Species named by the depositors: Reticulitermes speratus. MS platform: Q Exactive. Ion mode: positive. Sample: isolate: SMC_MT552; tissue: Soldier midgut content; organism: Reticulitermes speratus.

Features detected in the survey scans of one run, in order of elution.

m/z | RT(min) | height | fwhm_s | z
325.1776 | 36.90 | 7.5e4 | 879 | -
513.8430 | 36.90 | 6.4e4 | 21 | -
969.6290 | 36.90 | 5.9e4 | 11 | -
834.4928 | 36.90 | 5.3e4 | 7 | -
804.4720 | 36.90 | 4.3e4 | 11 | -
378.9780 | 36.90 | 4.0e4 | 23 | -
850.4692 | 36.90 | 3.5e4 | 11 | -
784.4878 | 36.90 | 3.1e4 | 26 | -
345.0181 | 36.90 | 2.8e4 | 220 | -
349.9972 | 36.90 | 2.6e4 | 90 | -
336.0081 | 36.90 | 2.4e4 | 17 | -
243.0427 | 36.90 | 2.3e4 | 100 | -
769.5561 | 36.93 | 6.5e4 | 9 | -
830.4867 | 36.93 | 5.9e4 | 11 | -
226.1590 | 36.93 | 2.6e4 | 124 | -
380.0163 | 36.93 | 2.4e4 | 37 | -
361.1260 | 36.93 | 2.3e4 | 21 | -
339.3450 | 36.93 | 2.3e4 | 29 | -
798.5388 | 36.97 | 1.3e5 | 11 | -
814.5143 | 36.97 | 1.2e5 | 11 | 1
720.5538 | 36.97 | 8.2e4 | 12 | -
861.5856 | 36.97 | 5.4e4 | 25 | 1
838.5281 | 36.97 | 5.2e4 | 13 | -
860.5106 | 36.97 | 3.0e4 | 11 | -
710.5941 | 36.97 | 2.4e4 | 34 | -
841.6598 | 37.01 | 7.2e4 | 46 | -
810.4955 | 37.01 | 3.4e4 | 9 | -
787.3093 | 37.01 | 2.9e4 | 10 | -
724.6093 | 37.04 | 3.8e4 | 32 | -
786.3081 | 37.04 | 2.8e4 | 19 | -
237.1637 | 37.04 | 2.2e4 | 10 | -
655.4704 | 37.08 | 1.3e5 | 15 | 1
724.6456 | 37.08 | 8.4e4 | 10 | 1
774.5990 | 37.08 | 7.2e4 | 17 | -
639.4961 | 37.08 | 4.9e4 | 13 | -
723.5783 | 37.08 | 2.8e4 | 32 | -
835.5711 | 37.08 | 2.5e4 | 17 | -
798.5986 | 37.08 | 2.5e4 | 17 | -
701.5969 | 37.11 | 1.0e5 | 22 | 1
760.6218 | 37.11 | 4.1e4 | 19 | -
